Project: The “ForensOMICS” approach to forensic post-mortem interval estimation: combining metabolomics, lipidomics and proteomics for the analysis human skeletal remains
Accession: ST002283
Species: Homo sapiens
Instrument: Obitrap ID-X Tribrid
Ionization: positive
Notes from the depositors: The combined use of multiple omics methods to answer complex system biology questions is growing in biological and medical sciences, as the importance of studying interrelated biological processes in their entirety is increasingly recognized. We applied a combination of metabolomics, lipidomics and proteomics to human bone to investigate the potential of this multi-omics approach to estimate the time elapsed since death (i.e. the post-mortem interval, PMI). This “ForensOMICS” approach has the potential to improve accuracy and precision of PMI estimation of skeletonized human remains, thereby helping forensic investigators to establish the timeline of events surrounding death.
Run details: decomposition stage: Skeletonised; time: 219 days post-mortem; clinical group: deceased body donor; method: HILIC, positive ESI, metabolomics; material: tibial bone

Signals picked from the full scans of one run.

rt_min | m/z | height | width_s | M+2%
2.59 | 596.5078 | 1.3e5 | 9 | -
2.59 | 332.3302 | 1.3e5 | 5 | -
2.59 | 508.4558 | 1.1e5 | 9 | -
2.59 | 552.4819 | 9.5e4 | 15 | -
2.59 | 194.0805 | 9.5e4 | 4 | -
2.59 | 394.3519 | 9.4e4 | 12 | -
2.59 | 251.1843 | 8.1e4 | 3 | -
2.59 | 281.1586 | 8.0e4 | 2 | -
2.59 | 314.2163 | 7.7e4 | 2 | -
2.59 | 127.0861 | 7.4e4 | 4 | -
2.59 | 443.2320 | 7.3e4 | 5 | -
2.59 | 187.0934 | 7.2e4 | 4 | -
2.59 | 527.4338 | 5.5e4 | 4 | -
2.60 | 286.1389 | 3.1e5 | 3 | -
2.60 | 173.4616 | 2.8e5 | 7 | -
2.60 | 430.2636 | 2.3e5 | 4 | -
2.60 | 225.1227 | 2.2e5 | 5 | -
2.60 | 226.1431 | 1.9e5 | 3 | -
2.60 | 186.2210 | 1.8e5 | 4 | -
2.60 | 264.0647 | 1.8e5 | 3 | -
2.60 | 534.3108 | 1.8e5 | 3 | -
2.60 | 269.1487 | 1.8e5 | 3 | -
2.60 | 198.1119 | 1.7e5 | 3 | -
2.60 | 298.1849 | 1.6e5 | 3 | -
2.60 | 578.3369 | 1.6e5 | 2 | -
2.60 | 297.1536 | 1.6e5 | 3 | -
2.60 | 386.2383 | 1.6e5 | 4 | -
2.60 | 312.1544 | 1.5e5 | 3 | -
2.60 | 239.1377 | 1.5e5 | 5 | -
2.60 | 257.1488 | 1.4e5 | 3 | -
2.60 | 196.0962 | 1.4e5 | 3 | -
2.60 | 256.1653 | 1.3e5 | 2 | -
2.60 | 832.6333 | 1.3e5 | 17 | -
2.60 | 788.6072 | 1.3e5 | 24 | -
2.60 | 103.9552 | 1.3e5 | 4 | -
2.60 | 184.0962 | 1.2e5 | 5 | -
2.60 | 314.1800 | 1.2e5 | 2 | -
2.60 | 100.0753 | 1.2e5 | 4 | -
2.60 | 233.0913 | 1.2e5 | 3 | -
2.60 | 247.1069 | 1.1e5 | 5 | -
